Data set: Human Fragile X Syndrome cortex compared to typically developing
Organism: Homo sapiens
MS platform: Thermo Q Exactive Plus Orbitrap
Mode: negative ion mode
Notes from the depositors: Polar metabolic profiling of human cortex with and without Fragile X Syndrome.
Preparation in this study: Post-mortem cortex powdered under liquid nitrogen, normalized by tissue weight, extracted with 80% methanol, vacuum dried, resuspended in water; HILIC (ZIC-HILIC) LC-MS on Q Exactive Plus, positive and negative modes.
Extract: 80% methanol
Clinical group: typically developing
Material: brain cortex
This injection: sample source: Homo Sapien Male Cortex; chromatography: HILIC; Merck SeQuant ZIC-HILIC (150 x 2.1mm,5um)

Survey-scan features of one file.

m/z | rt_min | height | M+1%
135.022 | 5.17 | 2.3e5 | -
123.055 | 5.17 | 2.3e5 | -
159.067 | 5.17 | 2.2e5 | -
163.061 | 5.17 | 2.1e5 | -
107.043 | 5.17 | 2.0e5 | -
124.050 | 5.17 | 1.9e5 | -
162.066 | 5.17 | 1.7e5 | -
82.040 | 5.17 | 1.6e5 | -
175.062 | 5.17 | 1.5e5 | -
144.056 | 5.17 | 1.3e5 | -
137.030 | 5.17 | 7.6e4 | -
99.019 | 5.17 | 7.2e4 | -
429.078 | 5.17 | 6.4e4 | -
228.089 | 5.17 | 6.3e4 | -
204.088 | 5.17 | 5.9e4 | -
164.115 | 5.17 | 5.0e4 | -
241.084 | 5.17 | 4.9e4 | -
188.049 | 5.17 | 4.8e4 | -
254.990 | 5.17 | 4.8e4 | -
239.105 | 5.17 | 4.3e4 | -
230.104 | 5.17 | 4.1e4 | -
268.095 | 5.17 | 3.6e4 | -
504.140 | 5.18 | 4.5e4 | -
134.035 | 5.20 | 2.9e5 | -
137.034 | 5.20 | 2.2e5 | -
147.067 | 5.20 | 1.6e5 | -
189.048 | 5.20 | 8.6e4 | -
294.049 | 5.20 | 6.9e4 | -
344.183 | 5.20 | 4.6e4 | -
473.054 | 5.20 | 3.8e4 | -
451.072 | 5.22 | 3.9e5 | -
203.103 | 5.22 | 3.5e5 | -
250.039 | 5.22 | 3.4e5 | -
309.026 | 5.22 | 3.2e5 | -
353.145 | 5.22 | 2.5e5 | 16
117.035 | 5.22 | 1.6e5 | -
281.114 | 5.22 | 8.0e4 | -
235.170 | 5.22 | 5.6e4 | -
566.270 | 5.22 | 5.1e4 | -
347.122 | 5.22 | 5.0e4 | -
446.953 | 5.22 | 4.4e4 | -
625.067 | 5.22 | 3.9e4 | 27
467.046 | 5.23 | 8.7e4 | 21
89.028 | 5.24 | 2.8e5 | -
88.997 | 5.24 | 2.1e5 | -
172.986 | 5.24 | 1.5e5 | -
609.093 | 5.24 | 9.4e4 | 23
296.100 | 5.24 | 8.9e4 | 7
133.015 | 5.24 | 8.4e4 | -
337.045 | 5.24 | 5.4e4 | -
165.076 | 5.24 | 5.4e4 | -
445.055 | 5.24 | 5.1e4 | 17
136.996 | 5.24 | 4.0e4 | -
89.015 | 5.27 | 2.7e5 | -
89.033 | 5.27 | 2.6e5 | -
223.028 | 5.27 | 2.4e5 | -
271.070 | 5.27 | 9.4e4 | -
234.956 | 5.27 | 8.3e4 | -
199.037 | 5.27 | 6.3e4 | -
309.017 | 5.27 | 3.9e4 | 17
320.045 | 5.27 | 2.1e5 | -
306.058 | 5.27 | 1.6e5 | -
298.990 | 5.27 | 7.2e4 | -
346.119 | 5.29 | 2.5e5 | -
328.040 | 5.29 | 1.7e5 | -
258.079 | 5.29 | 1.5e5 | 9
101.023 | 5.29 | 8.9e4 | -
260.096 | 5.29 | 7.6e4 | -
251.104 | 5.29 | 6.9e4 | -
261.100 | 5.29 | 3.9e4 | -
258.921 | 5.29 | 3.6e4 | -
310.030 | 5.30 | 7.2e4 | -
372.189 | 5.30 | 5.7e4 | -
75.007 | 5.32 | 1.4e5 | -
326.082 | 5.32 | 8.6e4 | -
131.083 | 5.32 | 7.4e4 | -
107.049 | 5.32 | 5.4e4 | -
392.960 | 5.32 | 5.1e4 | -
132.093 | 5.32 | 5.0e4 | -
130.134 | 5.32 | 4.2e4 | -
347.078 | 5.32 | 4.0e4 | -
245.103 | 5.32 | 3.9e4 | -
311.026 | 5.34 | 1.7e5 | -
348.057 | 5.34 | 7.0e4 | -
314.173 | 5.34 | 5.0e4 | -
201.113 | 5.34 | 4.9e4 | -
232.028 | 5.34 | 4.4e4 | -
220.178 | 5.34 | 4.3e4 | -
393.128 | 5.34 | 4.2e4 | -
359.085 | 5.34 | 4.3e4 | -
89.031 | 5.36 | 3.5e5 | -
154.050 | 5.36 | 1.3e5 | -
134.979 | 5.36 | 1.2e5 | -
931.496 | 5.36 | 1.2e5 | -
89.009 | 5.36 | 1.1e5 | -
135.040 | 5.36 | 1.0e5 | -
290.983 | 5.36 | 7.1e4 | -
228.089 | 5.36 | 6.6e4 | -
462.221 | 5.36 | 4.7e4 | -
243.124 | 5.36 | 4.5e4 | -
251.042 | 5.36 | 4.3e4 | -
261.109 | 5.36 | 4.1e4 | -
255.243 | 5.36 | 4.0e4 | -
330.039 | 5.37 | 5.0e4 | -
213.008 | 5.39 | 2.8e5 | -
121.051 | 5.39 | 2.7e5 | -
159.067 | 5.39 | 2.6e5 | -
171.067 | 5.39 | 2.6e5 | -
287.990 | 5.39 | 2.6e5 | -
157.051 | 5.39 | 2.3e5 | -
136.050 | 5.39 | 2.2e5 | -
133.051 | 5.39 | 2.2e5 | -
105.044 | 5.39 | 2.1e5 | -
122.035 | 5.39 | 2.0e5 | -
107.024 | 5.39 | 1.7e5 | -
150.066 | 5.39 | 1.6e5 | -
107.043 | 5.39 | 1.6e5 | -
186.078 | 5.39 | 1.5e5 | -
172.062 | 5.39 | 1.3e5 | -
213.078 | 5.39 | 1.1e5 | -
289.986 | 5.39 | 1.1e5 | -
342.567 | 5.39 | 1.1e5 | 34
225.088 | 5.39 | 1.0e5 | -
72.992 | 5.39 | 8.5e4 | -
237.088 | 5.39 | 7.4e4 | -
272.980 | 5.39 | 6.2e4 | -
222.011 | 5.39 | 5.8e4 | -
301.121 | 5.39 | 5.7e4 | -
257.083 | 5.39 | 5.3e4 | -
239.105 | 5.39 | 5.3e4 | -
223.009 | 5.39 | 4.1e4 | -
361.173 | 5.39 | 3.9e4 | -
313.239 | 5.39 | 3.7e4 | -
686.142 | 5.41 | 2.0e5 | -
173.092 | 5.41 | 1.3e5 | -
358.093 | 5.41 | 1.2e5 | -
186.958 | 5.41 | 9.4e4 | -
252.965 | 5.41 | 6.5e4 | -
237.005 | 5.41 | 5.5e4 | -
444.076 | 5.41 | 5.5e4 | -
366.963 | 5.41 | 5.2e4 | -
355.107 | 5.41 | 5.1e4 | -
242.220 | 5.41 | 4.0e4 | -
236.008 | 5.41 | 3.8e4 | -
583.115 | 5.41 | 7.1e4 | 22
425.094 | 5.43 | 3.1e5 | 17
132.090 | 5.43 | 1.6e5 | -
375.103 | 5.43 | 8.1e4 | -
107.049 | 5.43 | 7.7e4 | -
242.104 | 5.43 | 4.9e4 | -
262.226 | 5.43 | 3.9e4 | -
286.056 | 5.44 | 3.1e5 | 20
348.953 | 5.44 | 9.3e4 | -
264.074 | 5.46 | 1.5e5 | -
192.001 | 5.46 | 1.4e5 | -
114.023 | 5.46 | 1.2e5 | -
226.968 | 5.46 | 9.7e4 | -
315.101 | 5.46 | 7.8e4 | 10
406.902 | 5.46 | 5.8e4 | -
261.079 | 5.46 | 4.1e4 | -
324.093 | 5.46 | 3.9e4 | -
121.028 | 5.48 | 3.2e5 | -
271.975 | 5.48 | 2.0e5 | -
233.084 | 5.48 | 1.6e5 | -
364.095 | 5.48 | 1.6e5 | -
272.972 | 5.48 | 1.5e5 | -
97.149 | 5.48 | 9.3e4 | -
227.086 | 5.48 | 8.4e4 | -
115.039 | 5.48 | 7.1e4 | -
116.927 | 5.48 | 6.9e4 | -
687.145 | 5.48 | 6.3e4 | -
235.039 | 5.48 | 6.0e4 | -
302.030 | 5.48 | 5.0e4 | -
293.126 | 5.48 | 4.7e4 | -
362.139 | 5.48 | 4.7e4 | -
230.114 | 5.48 | 4.4e4 | -
371.047 | 5.49 | 4.1e4 | -
279.060 | 5.50 | 2.9e5 | 16
82.040 | 5.50 | 8.4e4 | -
322.041 | 5.50 | 7.8e4 | -
372.105 | 5.50 | 7.3e4 | -
257.089 | 5.50 | 7.0e4 | -
441.068 | 5.50 | 6.0e4 | 16
576.119 | 5.51 | 4.3e4 | 24
368.108 | 5.51 | 4.3e4 | 16
461.079 | 5.53 | 1.1e5 | 36
386.132 | 5.53 | 9.2e4 | 22
245.078 | 5.53 | 8.2e4 | -
89.032 | 5.55 | 2.3e5 | -
128.029 | 5.55 | 1.6e5 | -
187.014 | 5.55 | 6.8e4 | -
932.500 | 5.55 | 6.2e4 | -
151.006 | 5.55 | 4.9e4 | -
274.074 | 5.55 | 4.6e4 | -
339.123 | 5.55 | 4.6e4 | -
343.069 | 5.55 | 3.9e4 | -
184.097 | 5.58 | 3.9e5 | -
89.051 | 5.58 | 2.2e5 | -
129.091 | 5.58 | 1.7e5 | -
217.052 | 5.58 | 1.7e5 | -
302.001 | 5.58 | 1.2e5 | -
917.479 | 5.58 | 8.2e4 | -
208.072 | 5.58 | 6.1e4 | -
143.070 | 5.58 | 4.6e4 | -
216.056 | 5.58 | 3.8e4 | -
131.035 | 5.60 | 1.8e5 | -
136.051 | 5.60 | 1.4e5 | -
150.066 | 5.60 | 1.2e5 | -
107.043 | 5.60 | 1.0e5 | -
105.044 | 5.60 | 1.0e5 | -
81.045 | 5.60 | 9.3e4 | -
167.057 | 5.60 | 5.8e4 | -
201.113 | 5.60 | 5.3e4 | -
128.023 | 5.60 | 4.5e4 | -
86.023 | 5.60 | 4.0e4 | -
269.060 | 5.62 | 2.0e5 | 18
128.029 | 5.62 | 1.5e5 | -
247.063 | 5.62 | 1.0e5 | -
154.086 | 5.62 | 7.0e4 | -
485.164 | 5.62 | 6.6e4 | -
196.072 | 5.65 | 3.5e5 | -
402.152 | 5.65 | 1.1e5 | -
112.984 | 5.65 | 6.4e4 | -
219.087 | 5.65 | 5.7e4 | -
130.050 | 5.65 | 4.7e4 | -
257.078 | 5.65 | 3.8e4 | -
183.031 | 5.65 | 3.8e4 | -
117.054 | 5.67 | 5.9e4 | -
825.218 | 5.67 | 4.9e4 | -
507.146 | 5.67 | 4.5e4 | -
478.162 | 5.69 | 8.9e4 | -
146.035 | 5.69 | 5.0e4 | -
293.070 | 5.70 | 4.0e4 | -
145.051 | 5.72 | 2.5e5 | -
131.035 | 5.72 | 2.2e5 | -
118.040 | 5.72 | 2.1e5 | -
171.067 | 5.72 | 1.9e5 | -
157.051 | 5.72 | 1.8e5 | -
134.035 | 5.72 | 1.5e5 | -
159.066 | 5.72 | 1.3e5 | -
130.040 | 5.72 | 1.1e5 | -
175.062 | 5.72 | 1.1e5 | -
147.066 | 5.72 | 1.1e5 | -
198.078 | 5.72 | 9.1e4 | -
149.046 | 5.72 | 8.9e4 | -
186.078 | 5.72 | 8.1e4 | -
146.071 | 5.72 | 7.6e4 | -
202.073 | 5.72 | 7.6e4 | -
162.066 | 5.72 | 7.4e4 | -
127.987 | 5.72 | 6.6e4 | -
107.024 | 5.72 | 6.6e4 | -
187.062 | 5.72 | 6.5e4 | -
138.066 | 5.72 | 5.3e4 | -
201.077 | 5.72 | 5.3e4 | -
135.035 | 5.72 | 5.0e4 | -
305.030 | 5.72 | 4.5e4 | -
255.100 | 5.72 | 3.8e4 | -
302.061 | 5.72 | 3.7e4 | -
119.060 | 5.72 | 3.7e4 | -
289.056 | 5.72 | 2.7e5 | 17
573.110 | 5.72 | 6.7e4 | -
128.039 | 5.74 | 2.1e5 | -
847.200 | 5.74 | 4.7e4 | -
267.027 | 5.74 | 4.0e4 | -
544.144 | 5.75 | 6.2e4 | -
268.071 | 5.77 | 2.8e5 | -
322.114 | 5.77 | 1.6e5 | -
237.091 | 5.77 | 7.8e4 | -
128.019 | 5.77 | 7.3e4 | -
110.999 | 5.77 | 5.9e4 | -
247.093 | 5.77 | 5.3e4 | -
365.050 | 5.77 | 3.7e4 | -
397.120 | 5.77 | 1.0e5 | -
419.102 | 5.77 | 5.8e4 | -
557.137 | 5.79 | 3.8e5 | 23
182.048 | 5.79 | 1.4e5 | -
169.017 | 5.79 | 7.7e4 | -
543.140 | 5.79 | 2.6e5 | -
536.158 | 5.79 | 2.1e5 | 21
542.144 | 5.79 | 6.6e4 | -
267.059 | 5.81 | 1.4e5 | -
149.046 | 5.81 | 1.4e5 | -
309.119 | 5.81 | 1.1e5 | -
280.079 | 5.81 | 7.4e4 | -
803.236 | 5.81 | 5.0e4 | -
267.213 | 5.81 | 3.8e4 | -
199.133 | 5.81 | 3.6e4 | -
119.034 | 5.84 | 3.1e5 | -
145.086 | 5.84 | 4.2e4 | -
257.078 | 5.84 | 3.9e4 | -
313.931 | 5.84 | 3.9e4 | -
267.054 | 5.84 | 6.4e4 | -
418.098 | 5.86 | 3.3e5 | -
336.105 | 5.86 | 2.2e5 | 15
331.073 | 5.86 | 1.1e5 | 20
267.098 | 5.86 | 6.7e4 | -
177.059 | 5.86 | 4.1e4 | -
352.051 | 5.89 | 2.2e5 | -
146.965 | 5.89 | 2.2e5 | -
231.098 | 5.89 | 1.7e5 | 11
155.009 | 5.89 | 7.5e4 | -
708.162 | 5.89 | 4.9e4 | -
173.117 | 5.89 | 4.7e4 | -
435.192 | 5.89 | 4.7e4 | -
165.076 | 5.89 | 4.0e4 | -
267.050 | 5.89 | 3.7e4 | -
345.141 | 5.89 | 8.5e4 | -
425.112 | 5.89 | 5.2e4 | -
128.039 | 5.91 | 2.1e5 | -
246.109 | 5.91 | 1.4e5 | -
213.012 | 5.91 | 1.3e5 | -
128.027 | 5.91 | 5.6e4 | -
756.973 | 5.91 | 5.5e4 | -
142.065 | 5.91 | 4.9e4 | -
434.072 | 5.91 | 4.4e4 | -
130.091 | 5.91 | 4.1e4 | -
135.944 | 5.91 | 3.8e4 | -
150.016 | 5.93 | 1.5e5 | -
118.040 | 5.93 | 1.1e5 | -
131.035 | 5.93 | 1.0e5 | -
236.005 | 5.93 | 8.5e4 | -
144.056 | 5.93 | 6.0e4 | -
276.018 | 5.93 | 4.1e4 | -
100.039 | 5.96 | 6.7e4 | -
235.953 | 5.96 | 4.8e4 | -
129.018 | 5.98 | 2.6e5 | -
116.049 | 5.98 | 1.6e5 | -
128.041 | 5.98 | 1.4e5 | -
882.870 | 5.98 | 9.6e4 | -
284.072 | 5.98 | 6.1e4 | -
189.131 | 5.98 | 4.2e4 | -
208.028 | 5.98 | 4.1e4 | -
260.078 | 5.98 | 3.8e4 | -
354.107 | 5.99 | 6.2e4 | 21
254.015 | 6.01 | 3.6e5 | -
187.072 | 6.01 | 3.0e5 | -
320.062 | 6.01 | 2.4e5 | 15
302.052 | 6.01 | 2.4e5 | -
302.001 | 6.01 | 1.2e5 | 14
449.025 | 6.01 | 8.3e4 | 25
203.092 | 6.01 | 4.4e4 | -
175.024 | 6.01 | 4.3e4 | -
189.003 | 6.01 | 3.7e4 | -
283.069 | 6.01 | 3.4e5 | -
493.146 | 6.01 | 7.2e4 | -
460.115 | 6.01 | 5.7e4 | 24
173.008 | 6.03 | 2.5e5 | -
199.072 | 6.03 | 1.9e5 | -
349.125 | 6.03 | 1.4e5 | 12
283.078 | 6.03 | 9.9e4 | -
249.055 | 6.03 | 7.2e4 | 15
185.056 | 6.03 | 7.1e4 | -
229.048 | 6.03 | 3.8e5 | 8
147.048 | 6.05 | 1.4e5 | -
96.976 | 6.05 | 7.0e4 | -
193.036 | 6.05 | 6.3e4 | -
247.063 | 6.06 | 6.9e4 | -
126.904 | 6.08 | 3.8e5 | -
126.019 | 6.08 | 3.7e5 | 6
225.064 | 6.08 | 1.5e5 | 15
268.060 | 6.08 | 7.2e4 | -
149.046 | 6.08 | 6.0e4 | -
175.062 | 6.08 | 5.7e4 | -
377.049 | 6.08 | 5.3e4 | -
93.008 | 6.08 | 4.4e4 | -
194.029 | 6.08 | 4.3e4 | -
365.999 | 6.08 | 3.9e4 | -
384.061 | 6.08 | 1.1e5 | -
366.050 | 6.08 | 6.3e4 | 14
82.028 | 6.10 | 1.7e5 | -
130.040 | 6.10 | 8.7e4 | -
140.985 | 6.10 | 5.1e4 | -
199.097 | 6.10 | 4.8e4 | -
429.154 | 6.10 | 3.9e4 | 22
177.033 | 6.13 | 3.0e5 | -
116.034 | 6.13 | 2.7e5 | -
338.073 | 6.13 | 1.6e5 | 14
143.045 | 6.13 | 8.4e4 | -
203.067 | 6.13 | 7.7e4 | -
336.058 | 6.13 | 6.4e4 | -
945.873 | 6.13 | 6.0e4 | -
93.016 | 6.13 | 3.6e4 | -
367.136 | 6.13 | 4.6e4 | 13
74.023 | 6.15 | 2.6e5 | -
98.023 | 6.15 | 1.6e5 | -
84.044 | 6.15 | 9.1e4 | -
104.034 | 6.15 | 6.2e4 | -
159.077 | 6.15 | 5.0e4 | -
917.982 | 6.15 | 4.2e4 | -
96.008 | 6.15 | 4.0e4 | -
100.984 | 6.15 | 3.9e4 | -
330.997 | 6.15 | 3.6e4 | -
148.062 | 6.17 | 5.1e4 | -
124.985 | 6.20 | 1.0e5 | -
93.008 | 6.20 | 3.7e4 | -
225.024 | 6.20 | 3.9e4 | -
106.980 | 6.22 | 3.2e5 | -
109.039 | 6.22 | 2.7e5 | -
147.048 | 6.22 | 1.5e5 | -
110.035 | 6.22 | 9.6e4 | -
